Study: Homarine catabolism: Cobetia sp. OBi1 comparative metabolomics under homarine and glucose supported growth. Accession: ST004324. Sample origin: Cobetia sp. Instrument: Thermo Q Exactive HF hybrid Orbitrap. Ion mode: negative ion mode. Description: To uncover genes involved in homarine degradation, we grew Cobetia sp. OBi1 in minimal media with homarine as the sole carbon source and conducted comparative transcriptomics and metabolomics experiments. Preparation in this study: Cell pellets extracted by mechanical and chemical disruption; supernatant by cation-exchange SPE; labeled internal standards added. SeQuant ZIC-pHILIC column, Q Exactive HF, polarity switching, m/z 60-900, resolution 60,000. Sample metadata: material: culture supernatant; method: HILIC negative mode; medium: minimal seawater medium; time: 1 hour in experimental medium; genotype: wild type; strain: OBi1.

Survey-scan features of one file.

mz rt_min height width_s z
130.040 6.45 2.7e5 11 -
90.009 6.45 1.2e5 11 -
189.078 6.45 9.9e4 10 -
138.019 6.47 2.2e5 28 -
189.983 6.47 6.5e4 12 -
194.012 6.48 1.5e5 18 -
173.083 6.48 1.2e5 8 -
283.630 6.48 7.8e4 39 -
227.183 6.50 1.2e5 33 -
253.087 6.52 1.2e5 28 -
337.331 6.52 9.1e4 6 -
281.249 6.52 7.7e4 4 -
340.204 6.52 6.5e4 8 -
124.000 6.52 6.2e4 29 -
208.934 6.52 6.1e4 6 -
61.027 6.53 7.7e4 35 -
310.903 6.53 7.4e4 9 -
145.051 6.55 3.5e5 6 -
186.078 6.55 1.9e5 5 -
175.062 6.55 1.2e5 8 -
108.056 6.55 1.0e5 24 -
152.035 6.55 9.5e4 23 -
107.037 6.55 8.9e4 7 -
146.035 6.55 8.8e4 11 -
292.192 6.56 1.1e5 20 -
146.072 6.58 1.4e5 12 -
184.991 6.58 9.4e4 6 -
117.928 6.58 9.0e4 7 -
84.008 6.59 2.2e5 177 -
139.937 6.61 2.9e5 23 -
85.028 6.62 2.6e5 31 -
65.997 6.64 1.7e5 13 -
188.093 6.65 8.4e4 30 -
115.003 6.65 7.1e4 5 -
65.013 6.67 3.3e5 8 -
68.013 6.67 2.9e5 9 -
136.051 6.67 2.5e5 6 -
110.035 6.67 2.1e5 5 -
74.024 6.67 1.4e5 11 -
108.019 6.67 1.2e5 16 -
239.095 6.67 1.1e5 41 -
125.035 6.67 1.0e5 19 -
410.837 6.67 9.3e4 21 -
137.035 6.67 8.5e4 4 -
162.067 6.67 8.1e4 6 -
117.091 6.67 7.7e4 11 -
82.960 6.67 7.3e4 18 -
177.078 6.68 1.3e5 6 -
142.916 6.70 3.7e5 17 -
123.934 6.70 6.2e4 14 -
255.882 6.72 1.2e5 14 -
303.682 6.72 7.6e4 11 -
301.684 6.72 7.2e4 12 -
61.036 6.72 6.8e4 10 -
332.860 6.73 4.2e5 20 -
140.918 6.73 3.4e5 18 -
300.980 6.73 1.2e5 15 -
408.839 6.73 9.6e4 10 -
129.055 6.73 7.2e4 10 -
253.884 6.75 8.7e4 20 -
114.935 6.75 8.1e4 17 -
116.959 6.75 5.9e4 6 -
330.862 6.76 3.5e5 21 -
180.842 6.76 7.9e4 13 -
253.029 6.78 1.5e5 18 -
337.331 6.78 8.5e4 16 -
256.879 6.78 8.1e4 14 -
183.052 6.79 8.5e4 7 -
157.011 6.81 1.1e5 24 -
239.095 6.82 1.0e5 24 -
333.860 6.82 9.1e4 7 -
185.154 6.84 7.0e4 9 -
145.051 6.85 5.3e5 6 -
120.056 6.85 4.6e5 11 -
123.055 6.85 3.4e5 12 -
163.062 6.85 3.1e5 10 -
68.013 6.85 3.0e5 13 -
130.040 6.85 2.9e5 13 -
110.035 6.85 2.9e5 10 -
150.067 6.85 2.7e5 12 -
171.067 6.85 2.7e5 10 -
111.055 6.85 2.6e5 14 -
148.051 6.85 2.5e5 11 -
149.046 6.85 9.1e4 13 -
166.050 6.85 7.9e4 7 -
96.008 6.85 7.6e4 17 -
240.091 6.85 6.5e4 12 -
65.013 6.87 4.4e5 10 -
92.024 6.87 3.6e5 9 -
105.045 6.87 3.4e5 17 -
136.051 6.87 2.9e5 11 -
131.036 6.87 2.7e5 6 -
107.043 6.87 2.5e5 11 -
138.066 6.87 1.7e5 15 -
96.056 6.87 1.3e5 8 -
67.029 6.87 1.3e5 18 -
175.062 6.87 1.2e5 11 -
134.071 6.87 9.4e4 10 -
63.991 6.87 7.7e4 16 -
187.062 6.87 7.7e4 6 -
146.024 6.88 9.4e4 63 -
121.051 6.90 2.9e5 12 -
133.051 6.90 2.6e5 7 -
89.023 6.90 2.1e5 27 -
162.067 6.90 1.8e5 8 -
147.067 6.90 1.7e5 9 -
144.056 6.90 1.3e5 10 -
198.078 6.90 1.2e5 11 -
121.040 6.90 1.0e5 18 -
90.009 6.90 1.0e5 6 -
172.062 6.90 8.5e4 10 -
216.089 6.90 6.8e4 7 -
127.050 6.90 6.3e4 9 -
256.029 6.93 1.9e5 12 -
190.073 6.93 9.6e4 10 -
135.056 6.93 8.5e4 10 -
161.046 6.93 7.2e4 6 -
117.091 6.93 6.7e4 6 -
131.084 6.96 3.7e5 16 -
82.029 6.96 3.6e5 11 -
93.008 6.96 1.4e5 7 -
108.019 6.96 1.3e5 10 -
65.997 6.98 2.1e5 13 -
72.008 6.98 9.9e4 30 -
230.030 6.99 2.0e5 16 -
102.019 6.99 7.9e4 14 -
100.052 7.01 1.5e5 13 -
406.903 7.01 6.3e4 8 -
244.029 7.04 3.0e5 16 -
96.984 7.04 2.5e5 396 -
201.113 7.04 2.0e5 11 -
88.003 7.04 1.5e5 14 -
229.037 7.05 4.0e5 17 -
402.000 7.05 1.7e5 16 -
114.935 7.07 8.4e4 23 -
227.182 7.10 1.0e5 15 -
61.027 7.10 8.6e4 39 -
241.073 7.10 8.2e4 5 -
215.083 7.10 6.1e4 13 -
124.006 7.10 6.0e4 15 -
239.140 7.13 1.6e5 30 -
135.035 7.13 9.7e4 19 -
115.033 7.13 7.9e4 15 -
281.249 7.13 6.0e4 6 -
168.050 7.16 9.3e4 120 -
96.008 7.16 7.5e4 11 -
173.957 7.17 2.9e5 48 -
489.035 7.19 2.3e5 29 -
310.903 7.19 1.3e5 47 -
272.884 7.19 1.2e5 17 -
155.046 7.19 1.1e5 23 -
63.961 7.19 7.1e4 18 -
175.062 7.23 2.1e5 7 -
61.017 7.23 1.2e5 15 -
292.192 7.23 6.9e4 13 -
239.097 7.25 1.4e5 5 -
157.011 7.25 1.1e5 32 -
93.018 7.25 6.2e4 21 -
136.051 7.26 4.6e5 4 -
118.040 7.26 4.4e5 5 -
131.036 7.26 4.3e5 5 -
81.045 7.26 4.1e5 4 -
186.078 7.26 4.1e5 6 -
148.051 7.26 3.8e5 7 -
110.035 7.26 3.7e5 5 -
111.055 7.26 3.5e5 7 -
157.051 7.26 3.4e5 6 -
133.051 7.26 3.4e5 7 -
159.067 7.26 3.3e5 7 -
122.035 7.26 2.9e5 6 -
147.067 7.26 2.8e5 6 -
137.035 7.26 2.4e5 15 -
177.078 7.26 2.2e5 12 -
189.078 7.26 2.1e5 6 -
134.072 7.26 2.0e5 5 -
108.056 7.26 1.7e5 6 -
125.035 7.26 1.6e5 8 -
111.019 7.26 1.2e5 67 -
93.045 7.26 1.1e5 17 -
183.992 7.28 1.5e5 16 -
169.098 7.28 1.4e5 31 -
170.996 7.28 1.2e5 12 -
117.018 7.29 9.3e4 54 -
178.996 7.29 8.6e4 13 -
133.991 7.29 6.8e4 26 -
184.991 7.31 2.3e5 20 -
194.940 7.31 1.5e5 9 -
172.007 7.31 7.9e4 14 -
286.912 7.31 7.0e4 8 -
206.101 7.32 1.6e5 10 -
72.992 7.32 1.2e5 117 -
272.884 7.32 8.3e4 10 -
156.944 7.32 8.0e4 39 -
71.013 7.32 7.6e4 24 -
136.942 7.32 6.5e4 9 -
259.074 7.34 3.4e5 80 -
152.035 7.34 1.2e5 43 -
141.000 7.35 3.5e5 96 -
117.928 7.35 9.6e4 41 -
164.035 7.35 9.6e4 42 -
158.016 7.35 6.2e4 7 -
174.954 7.37 1.9e5 45 -
239.095 7.37 1.1e5 15 -
146.035 7.37 8.6e4 11 -
122.975 7.38 8.5e4 8 -
155.946 7.40 1.1e5 18 -
292.892 7.41 1.1e5 52 -
87.019 7.41 8.4e4 57 -
184.085 7.41 7.3e4 18 -
115.003 7.44 8.2e4 69 -
157.051 7.46 4.2e5 4 -
118.040 7.46 3.9e5 14 -
90.009 7.46 2.8e5 7 -
144.056 7.46 2.6e5 8 -
93.008 7.46 2.2e5 17 -
116.024 7.46 1.8e5 5 -
172.062 7.46 1.7e5 7 -
202.074 7.46 1.7e5 10 -
135.067 7.46 1.5e5 11 -
89.013 7.46 1.2e5 12 -
135.055 7.46 1.0e5 12 -
227.180 7.46 7.8e4 5 -
78.918 7.46 6.1e4 7 -
169.992 7.46 6.0e4 8 -
239.088 7.47 5.4e5 134 -
135.035 7.47 8.2e4 9 -
68.013 7.50 5.4e5 11 -
131.035 7.50 5.3e5 11 -
121.051 7.50 5.3e5 6 -
133.051 7.50 5.2e5 8 -
130.040 7.50 5.2e5 9 -
136.051 7.50 5.1e5 8 -
150.067 7.50 5.1e5 4 -
111.055 7.50 4.7e5 4 -
171.067 7.50 4.7e5 13 -
186.078 7.50 4.3e5 9 -
82.029 7.50 4.2e5 12 -
159.067 7.50 4.1e5 14 -
122.035 7.50 3.7e5 5 -
110.035 7.50 3.6e5 7 -
124.051 7.50 3.6e5 8 -
147.067 7.50 3.6e5 8 -
175.062 7.50 3.1e5 5 -
107.024 7.50 3.1e5 14 -
138.066 7.50 3.0e5 11 -
95.024 7.50 2.9e5 4 -
162.067 7.50 2.7e5 8 -
108.019 7.50 2.5e5 8 -
149.046 7.50 2.4e5 10 -
173.083 7.50 2.2e5 9 -
67.029 7.50 1.9e5 5 -
198.078 7.50 1.9e5 21 -
161.046 7.50 1.7e5 6 -
225.089 7.50 1.6e5 8 -
108.056 7.50 1.6e5 18 -
162.078 7.50 1.5e5 11 -
190.073 7.50 1.5e5 8 -
133.040 7.50 1.5e5 11 -
121.040 7.50 1.5e5 11 -
160.051 7.50 1.4e5 10 -
161.083 7.50 1.4e5 12 -
165.078 7.50 1.3e5 9 -
227.178 7.50 1.3e5 115 -
183.067 7.50 1.2e5 10 -
111.019 7.50 1.2e5 11 -
94.029 7.50 1.2e5 64 -
216.089 7.50 1.1e5 8 -
191.093 7.50 1.1e5 12 -
185.083 7.50 9.9e4 12 -
173.046 7.50 9.6e4 15 -
119.061 7.50 9.3e4 12 -
127.050 7.50 7.0e4 10 -
152.002 7.52 2.3e5 15 -
79.956 7.53 1.7e5 16 -
117.091 7.53 7.9e4 35 -
272.884 7.55 8.8e4 15 -
195.906 7.55 8.4e4 48 -
249.970 7.55 8.0e4 8 -
179.997 7.55 7.4e4 9 -
111.055 7.56 2.4e5 5 -
311.952 7.58 2.3e5 18 -
238.089 7.58 8.9e4 27 -
256.029 7.58 8.2e4 11 -
138.985 7.58 7.6e4 9 -
114.935 7.58 7.5e4 15 -
120.959 7.59 3.7e5 18 -
389.930 7.59 3.2e5 16 1
475.191 7.59 1.8e5 46 -
66.009 7.59 1.5e5 8 -
299.093 7.59 1.1e5 23 -
448.180 7.59 1.0e5 79 -
467.908 7.59 8.1e4 8 -
143.034 7.61 1.2e5 21 -
227.181 7.61 8.5e4 13 -
117.928 7.61 7.4e4 7 -
398.068 7.63 1.5e5 14 -
146.045 7.63 8.3e4 7 -
76.987 7.64 1.6e5 8 -
159.968 7.64 8.3e4 16 -
131.035 7.66 4.6e5 4 -
157.051 7.66 4.4e5 5 -
148.051 7.66 4.0e5 14 -
186.078 7.66 3.1e5 5 -
198.078 7.66 2.3e5 8 -
162.067 7.66 2.2e5 5 -
146.072 7.66 1.9e5 7 -
135.056 7.66 1.0e5 8 -
146.024 7.66 8.6e4 18 -
65.013 7.70 4.4e5 11 -
105.018 7.70 1.1e5 18 -
133.991 7.70 7.8e4 9 -
239.096 7.72 8.2e4 11 -
131.035 7.75 5.2e5 4 -
217.108 7.75 8.1e4 9 -
158.016 7.75 6.1e4 6 -
311.024 7.78 6.7e4 14 -
312.173 7.78 6.5e4 5 -
123.901 7.78 6.5e4 6 -
337.331 7.78 6.0e4 8 -
199.007 7.79 1.1e5 11 -
132.954 7.79 8.1e4 12 -
246.057 7.82 1.9e5 16 -
211.931 7.82 1.7e5 14 -
167.836 7.82 1.3e5 17 -
246.008 7.82 1.1e5 14 -
135.894 7.82 1.1e5 14 -
212.929 7.82 1.1e5 17 -
257.940 7.82 9.6e4 5 -
295.051 7.84 4.0e5 18 -
116.034 7.84 2.0e5 12 -
336.899 7.84 1.9e5 17 -
94.924 7.84 1.5e5 11 -
312.909 7.84 1.2e5 14 -
328.169 7.84 1.1e5 15 -
98.966 7.85 3.4e5 14 -
497.173 7.85 2.1e5 13 -
130.956 7.85 1.5e5 14 -
72.008 7.85 1.1e5 27 -
171.831 7.85 9.8e4 16 -
406.903 7.85 9.0e4 20 -
209.934 7.87 3.8e5 18 -
230.013 7.87 2.4e5 13 -
92.927 7.87 2.2e5 11 -
111.019 7.87 2.0e5 17 -
176.997 7.87 1.6e5 9 -
297.048 7.87 1.6e5 16 -
248.054 7.87 9.3e4 14 -
164.035 7.87 9.0e4 13 -
166.050 7.87 8.3e4 11 -
170.833 7.87 7.9e4 19 -
93.018 7.87 7.8e4 9 -
287.912 7.89 1.7e5 17 -
169.833 7.89 1.5e5 18 -
157.011 7.89 1.2e5 17 -
330.920 7.89 9.3e4 9 -
129.055 7.89 8.0e4 14 -
210.060 7.90 3.9e5 25 -
136.891 7.90 2.6e5 15 -
132.867 7.90 8.4e4 15 -
92.024 7.92 5.2e5 8 -
136.051 7.92 4.1e5 6 -
82.029 7.92 3.5e5 10 -
65.997 7.92 3.2e5 6 -
66.009 7.92 3.0e5 5 -
124.051 7.92 2.7e5 5 -
110.035 7.92 2.6e5 10 -
95.024 7.92 2.0e5 16 -
125.035 7.92 1.9e5 12 -
74.024 7.92 1.6e5 12 -
187.062 7.92 1.6e5 26 -
108.019 7.92 1.5e5 6 -
134.072 7.92 1.3e5 6 -
121.040 7.92 1.2e5 6 -
188.093 7.92 1.2e5 73 -
152.035 7.92 9.5e4 35 -
165.077 7.92 9.5e4 6 -
98.035 7.92 9.0e4 6 -
172.062 7.92 8.8e4 6 -
238.089 7.92 8.3e4 26 -
108.056 7.92 8.2e4 7 -
164.046 7.92 7.6e4 6 -
200.997 7.93 7.2e4 13 -
288.910 7.95 3.9e5 22 -
177.981 7.95 3.0e5 11 -
135.035 7.96 7.5e4 14 -
289.909 7.96 7.2e4 7 -
100.003 7.96 6.2e4 16 -
127.076 7.98 8.8e4 6 -
63.961 7.99 6.2e4 22 -
149.045 8.01 4.2e5 17 -
364.890 8.01 1.7e5 17 -
146.024 8.01 7.6e4 15 -
283.630 8.02 9.1e4 82 -
171.067 8.04 4.8e5 13 -
130.040 8.04 4.7e5 10 -
131.035 8.04 4.7e5 7 -
121.051 8.04 4.2e5 9 -
134.035 8.04 4.1e5 8 -
118.040 8.04 4.0e5 13 -
107.043 8.04 4.0e5 6 -
